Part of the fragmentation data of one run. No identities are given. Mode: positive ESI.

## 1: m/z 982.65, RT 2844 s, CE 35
M/Z	INTENSITY (%)
613.53	100
595.53	27
614.52	22
335.26	17
521.45	8
337.42	6
596.52	6
503.57	6
539.54	4
333.31	4

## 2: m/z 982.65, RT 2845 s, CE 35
M/Z	INTENSITY (%)
613.57	100
595.56	23
335.30	17
521.51	11
337.41	7
503.46	6
539.48	4
614.65	4
333.51	3

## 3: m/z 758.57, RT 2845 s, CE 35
M/Z	INTENSITY (%)
600.55	100
739.55	47
740.51	26
601.58	24
461.47	24
721.46	21
351.40	14
369.51	12
443.47	11
599.61	11
479.35	9
703.59	9
335.28	8
496.57	8
405.35	7
722.73	6
502.65	6
462.46	5
387.35	5
680.63	5
595.51	4
389.59	4

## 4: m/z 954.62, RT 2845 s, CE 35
M/Z	INTENSITY (%)
674.02	100
716.26	98
508.88	95
546.36	87
660.68	78
852.61	62
592.04	56
544.58	37

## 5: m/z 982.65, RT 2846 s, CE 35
M/Z	INTENSITY (%)
613.50	100
595.51	25
614.51	24
335.30	20
521.55	7
596.53	6
337.38	6
539.50	5
503.49	4
333.29	4
489.50	3

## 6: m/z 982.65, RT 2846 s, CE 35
M/Z	INTENSITY (%)
613.52	100
595.50	25
335.34	17
521.55	8
337.45	6
503.52	5
333.37	4
539.60	4

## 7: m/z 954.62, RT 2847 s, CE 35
M/Z	INTENSITY (%)
643.24	100
717.55	66
874.85	52
556.51	32
698.80	26
697.09	24

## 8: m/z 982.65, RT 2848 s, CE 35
M/Z	INTENSITY (%)
613.48	100
614.53	29
595.54	26
335.28	20
521.53	8
596.57	7
337.37	7
333.40	5
503.45	5
539.48	4
336.42	3

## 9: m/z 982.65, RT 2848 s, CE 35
M/Z	INTENSITY (%)
613.49	100
595.49	23
335.29	18
614.47	8
521.60	6
337.38	6
503.47	5
539.55	4
543.53	4
333.42	4

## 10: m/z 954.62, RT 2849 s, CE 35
M/Z	INTENSITY (%)
936.08	100
766.69	61
715.51	32
894.72	28
781.45	24
529.40	22
660.51	22
857.05	20
498.76	16
910.19	7
273.12	6

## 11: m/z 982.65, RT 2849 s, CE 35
M/Z	INTENSITY (%)
613.53	100
595.49	24
614.57	22
335.31	19
596.56	8
521.56	8
337.37	6
503.40	4
539.53	4
336.32	4

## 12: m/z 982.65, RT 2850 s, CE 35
M/Z	INTENSITY (%)
613.50	100
595.47	25
335.28	18
521.64	9
337.36	6
503.64	4
539.64	4
333.37	4

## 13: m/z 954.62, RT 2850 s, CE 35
M/Z	INTENSITY (%)
771.57	100
481.47	74
676.13	73
406.13	67
629.33	62
936.28	56
660.52	52
556.47	44
757.41	43
613.77	35
797.75	35
756.54	33
909.37	16

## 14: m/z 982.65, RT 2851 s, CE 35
M/Z	INTENSITY (%)
613.52	100
595.48	27
614.64	24
335.24	19
521.58	7
596.57	7
337.34	7
333.34	5
539.64	5
503.53	4

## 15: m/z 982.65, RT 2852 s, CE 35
M/Z	INTENSITY (%)
613.56	100
595.53	27
335.31	18
614.59	9
521.57	6
333.32	5
337.39	5
539.54	4
503.57	3

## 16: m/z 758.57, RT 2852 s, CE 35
M/Z	INTENSITY (%)
600.52	100
739.44	49
721.53	28
601.58	23
599.76	19
740.50	19
461.34	18
443.38	17
703.57	13
479.28	11
369.28	10
405.23	9
351.34	9
722.54	7
496.54	7
387.28	6
335.24	5
462.32	5
697.33	4
363.39	4
341.42	4
665.38	4

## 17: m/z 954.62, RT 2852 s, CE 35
M/Z	INTENSITY (%)
908.52	100
629.31	77
923.57	50
664.62	44
375.91	42
771.73	33
585.68	30
676.39	29
614.08	24
909.86	23
751.71	22
911.08	19
894.99	18
468.36	18
505.79	12
575.48	11
698.65	7

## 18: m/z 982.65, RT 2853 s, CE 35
M/Z	INTENSITY (%)
613.50	100
595.51	27
614.53	25
335.28	22
521.57	9
337.37	7
596.50	7
539.58	5
333.32	4
503.45	4
336.33	3

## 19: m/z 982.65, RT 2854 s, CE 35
M/Z	INTENSITY (%)
613.55	100
595.54	24
335.33	15
521.55	8
337.34	6
614.59	4
333.43	4
503.55	4
539.50	3

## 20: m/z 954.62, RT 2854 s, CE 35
M/Z	INTENSITY (%)
671.17	100
611.46	68
675.19	50
643.41	46
646.55	43
556.50	39
936.93	35
894.70	33
881.78	26
613.60	19
528.22	17
567.44	15
912.34	12
629.52	11
922.94	6
721.04	5

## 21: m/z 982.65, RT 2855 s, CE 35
M/Z	INTENSITY (%)
613.51	100
595.51	25
614.55	20
335.29	19
521.57	8
337.37	7
596.49	6
503.57	5
333.36	4
539.52	3

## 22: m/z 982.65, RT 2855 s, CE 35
M/Z	INTENSITY (%)
613.51	100
595.54	24
335.37	19
521.51	10
337.30	7
614.59	6
503.41	5
539.62	4
333.40	4
489.48	3

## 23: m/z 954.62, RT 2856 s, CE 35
M/Z	INTENSITY (%)
629.53	100
923.44	69
940.54	61
411.48	46
569.28	39
856.54	32
594.54	27
894.79	27
499.48	23
905.63	21
659.47	20
909.66	19
613.64	17
671.48	16
861.67	14
698.22	11
642.65	11
551.31	8
676.46	8

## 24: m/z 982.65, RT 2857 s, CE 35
M/Z	INTENSITY (%)
613.56	100
595.54	28
614.57	26
335.28	19
521.51	8
337.35	7
539.49	6
596.66	6
503.49	5
333.31	4

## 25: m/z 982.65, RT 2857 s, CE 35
M/Z	INTENSITY (%)
613.56	100
595.51	28
335.33	17
521.53	9
337.41	4
614.59	4
503.59	4
539.48	4
333.34	3

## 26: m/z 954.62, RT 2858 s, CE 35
M/Z	INTENSITY (%)
613.36	100
777.66	88
497.20	77
676.41	76
935.79	71
923.66	53
556.25	53
513.65	52
629.39	51
600.63	47
471.47	31
602.30	30
907.54	27
599.76	25
595.39	23
811.93	20
445.63	20
924.35	17
657.16	14
940.65	14
855.28	13
597.27	12

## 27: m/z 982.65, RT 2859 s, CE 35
M/Z	INTENSITY (%)
613.48	100
595.56	23
614.59	23
335.31	21
521.57	8
337.42	5
596.62	5
539.50	5
503.43	4
333.37	4
336.39	3

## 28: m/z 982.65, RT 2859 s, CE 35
M/Z	INTENSITY (%)
613.48	100
595.53	24
335.33	17
521.50	9
337.32	6
614.49	5
503.45	4
539.67	4
333.39	4
543.59	3

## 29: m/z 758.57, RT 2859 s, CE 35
M/Z	INTENSITY (%)
600.51	100
739.44	26
601.58	23
461.29	16
599.47	14
721.69	13
740.48	11
479.46	10
443.44	8
703.55	5
351.40	5
722.63	5
405.41	5
502.36	5
679.66	5
369.34	4
335.34	4
333.35	4
496.50	4
462.48	3
387.43	3
423.34	3

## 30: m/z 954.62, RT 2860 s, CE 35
M/Z	INTENSITY (%)
629.31	100
923.82	53
894.67	38
937.75	31
623.14	23
643.70	19
645.76	19
615.54	18
768.31	15
497.83	13
441.62	10
671.48	9
774.74	8
761.65	5

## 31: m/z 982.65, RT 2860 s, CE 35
M/Z	INTENSITY (%)
613.53	100
595.45	29
614.67	22
335.27	18
521.52	9
596.55	7
337.38	7
333.28	5
503.48	5
539.48	4
336.50	3
517.28	3

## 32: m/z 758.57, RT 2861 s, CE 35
M/Z	INTENSITY (%)
600.57	100
739.43	21
601.60	21
461.36	15
443.36	12
599.52	9
740.55	9
703.47	8
721.42	8
479.44	8
369.44	6
405.17	5
351.40	4
502.66	4
478.59	4
595.65	4
680.48	4
335.35	4
387.44	3

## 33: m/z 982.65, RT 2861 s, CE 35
M/Z	INTENSITY (%)
613.55	100
595.49	26
335.39	16
521.50	8
539.59	5
337.44	5
503.44	4
333.35	3

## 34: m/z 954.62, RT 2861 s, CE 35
M/Z	INTENSITY (%)
923.59	100
629.00	61
601.51	53
937.09	48
661.37	43
521.51	33
631.10	28
697.30	27
937.78	23
538.45	22
908.56	21
335.50	17
922.67	16
440.02	14
684.58	14
597.45	14
671.54	12
911.96	12
773.45	11
619.12	11
362.11	7
556.57	6

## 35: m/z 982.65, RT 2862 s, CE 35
M/Z	INTENSITY (%)
613.58	100
595.59	28
614.60	22
335.33	21
521.49	8
337.37	7
503.48	6
596.57	5
539.53	4
333.39	4
336.37	3

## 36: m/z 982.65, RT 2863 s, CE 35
M/Z	INTENSITY (%)
613.57	100
595.50	25
335.47	17
614.60	10
521.51	9
503.53	7
337.38	5
539.51	4
333.31	3

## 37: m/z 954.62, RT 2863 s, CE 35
M/Z	INTENSITY (%)
613.22	100
556.44	54
862.10	48
629.32	45
439.62	42
891.79	41
553.76	40
940.49	39
610.87	39
497.55	36
443.61	32
911.67	32
524.60	31
646.55	28
865.77	28
535.89	27
643.77	26
739.58	25
681.58	24
787.79	24
485.90	24
598.42	21

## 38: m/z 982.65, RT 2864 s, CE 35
M/Z	INTENSITY (%)
613.52	100
595.51	27
614.60	25
335.27	20
521.54	9
596.56	7
337.42	6
503.48	5
333.45	4
539.48	4
489.45	3

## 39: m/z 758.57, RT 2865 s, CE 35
M/Z	INTENSITY (%)
600.50	100
739.46	17
601.61	16
599.46	12
721.55	11
461.31	9
740.47	9
443.46	9
722.68	6
369.38	4
502.44	4
680.14	4
387.42	3
496.58	3
335.24	3
478.94	3

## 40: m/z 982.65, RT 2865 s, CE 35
M/Z	INTENSITY (%)
613.53	100
595.52	24
335.32	18
521.52	8
337.34	6
503.52	4
539.59	4
333.36	4
614.54	3

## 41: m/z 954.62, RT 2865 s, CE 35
M/Z	INTENSITY (%)
613.61	100
659.44	70
711.80	41
923.82	33
570.41	33
455.95	23
661.82	23
863.44	22
927.53	22
728.43	22
535.41	21
631.42	20
854.24	19
893.17	18
830.63	17
910.52	17
556.53	15
407.01	15
904.54	14
629.49	14
676.34	14
447.57	14

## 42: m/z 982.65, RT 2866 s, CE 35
M/Z	INTENSITY (%)
613.57	100
595.51	24
614.64	23
335.26	21
521.49	9
596.53	7
337.38	7
539.52	5
503.55	5
333.33	4
543.49	3

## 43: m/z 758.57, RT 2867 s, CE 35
M/Z	INTENSITY (%)
600.53	100
601.56	22
739.52	20
599.77	18
721.54	11
461.36	9
722.62	6
740.54	6
443.37	6
502.35	5
478.78	4
703.35	4
712.02	3
496.48	3
369.31	3
351.53	3
389.34	3

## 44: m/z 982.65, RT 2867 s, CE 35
M/Z	INTENSITY (%)
613.49	100
595.52	25
335.31	17
521.57	7
614.60	7
337.43	6
503.50	5
539.54	4
543.43	3
333.40	3

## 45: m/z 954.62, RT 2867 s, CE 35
M/Z	INTENSITY (%)
613.66	100
923.69	90
644.26	44
935.63	38
937.70	28
894.89	28
924.66	26
629.22	25
538.18	25
651.74	21
730.63	20
891.78	17
657.58	17
603.23	16
532.40	16
583.41	15
697.33	14
684.57	14
936.71	14
740.26	14
529.12	13
343.56	13

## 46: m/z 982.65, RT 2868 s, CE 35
M/Z	INTENSITY (%)
613.51	100
614.54	25
595.48	23
335.32	18
521.57	8
596.51	7
337.34	7
503.51	6
333.38	4

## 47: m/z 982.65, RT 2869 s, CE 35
M/Z	INTENSITY (%)
613.48	100
595.56	24
335.27	18
614.56	8
521.51	7
337.45	6
503.49	5
539.60	4
333.34	4
543.52	3

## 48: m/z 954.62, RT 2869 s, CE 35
M/Z	INTENSITY (%)
613.51	100
923.46	81
660.41	67
936.96	64
894.82	42
659.51	41
936.22	39
741.64	35
913.06	35
629.39	29
757.35	28
867.89	26
555.76	26
876.48	26
556.74	25
853.40	24
528.30	24
737.85	23
505.79	22
937.75	22
569.79	21
872.56	21

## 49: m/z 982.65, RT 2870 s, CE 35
M/Z	INTENSITY (%)
613.51	100
595.54	21
335.37	17
521.56	8
337.43	6
503.56	5
539.54	5
333.38	3

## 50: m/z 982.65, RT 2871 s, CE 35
M/Z	INTENSITY (%)
613.54	100
595.53	24
335.33	18
521.48	7
337.47	6
539.57	5
503.47	4
614.44	4
333.37	3

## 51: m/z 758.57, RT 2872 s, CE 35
M/Z	INTENSITY (%)
599.50	100
600.62	40
601.52	11
739.57	10
740.47	7
712.86	4
711.63	3
479.37	3
738.91	3
461.41	3

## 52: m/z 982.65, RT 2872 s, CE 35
M/Z	INTENSITY (%)
613.61	100
595.58	23
335.34	18
521.52	9
337.42	7
503.51	5
539.53	5
333.36	4

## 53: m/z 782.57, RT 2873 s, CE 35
M/Z	INTENSITY (%)
722.46	100
723.55	28
598.41	12
502.36	11
721.61	10
599.61	5
520.16	5
576.64	4
585.54	3

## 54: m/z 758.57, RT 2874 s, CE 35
M/Z	INTENSITY (%)
599.51	100
600.57	38
739.44	10
601.62	9
461.31	4
740.52	4
710.94	3

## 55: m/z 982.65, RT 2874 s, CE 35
M/Z	INTENSITY (%)
613.51	100
595.55	28
335.40	19
521.50	8
337.37	7
503.46	6
539.57	4
333.43	4

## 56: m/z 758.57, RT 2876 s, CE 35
M/Z	INTENSITY (%)
599.50	100
600.53	42
739.48	12
601.50	9
740.50	7
461.44	5
711.21	5
721.62	4
443.40	4

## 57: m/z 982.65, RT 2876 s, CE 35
M/Z	INTENSITY (%)
613.51	100
595.52	28
335.32	18
521.57	10
337.40	6
503.58	5
539.57	5
333.37	4

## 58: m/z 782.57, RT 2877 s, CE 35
M/Z	INTENSITY (%)
722.39	100
723.51	46
598.64	12
520.47	10
502.49	9
599.48	8
719.11	4

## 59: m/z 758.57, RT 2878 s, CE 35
M/Z	INTENSITY (%)
599.50	100
600.50	43
601.53	12
739.48	12
740.41	6
711.05	5
461.35	5

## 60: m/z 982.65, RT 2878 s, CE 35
M/Z	INTENSITY (%)
613.54	100
595.54	24
335.30	20
521.50	9
337.34	8
539.55	5
503.55	5
333.45	3

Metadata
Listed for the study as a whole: Medicago truncatula, blank sample
Instrument: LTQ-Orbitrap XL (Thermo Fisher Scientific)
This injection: treatment: Unlabeled; organism: Medicago truncatula; tissue: shoot; cultivar: Jemalong A17
Project: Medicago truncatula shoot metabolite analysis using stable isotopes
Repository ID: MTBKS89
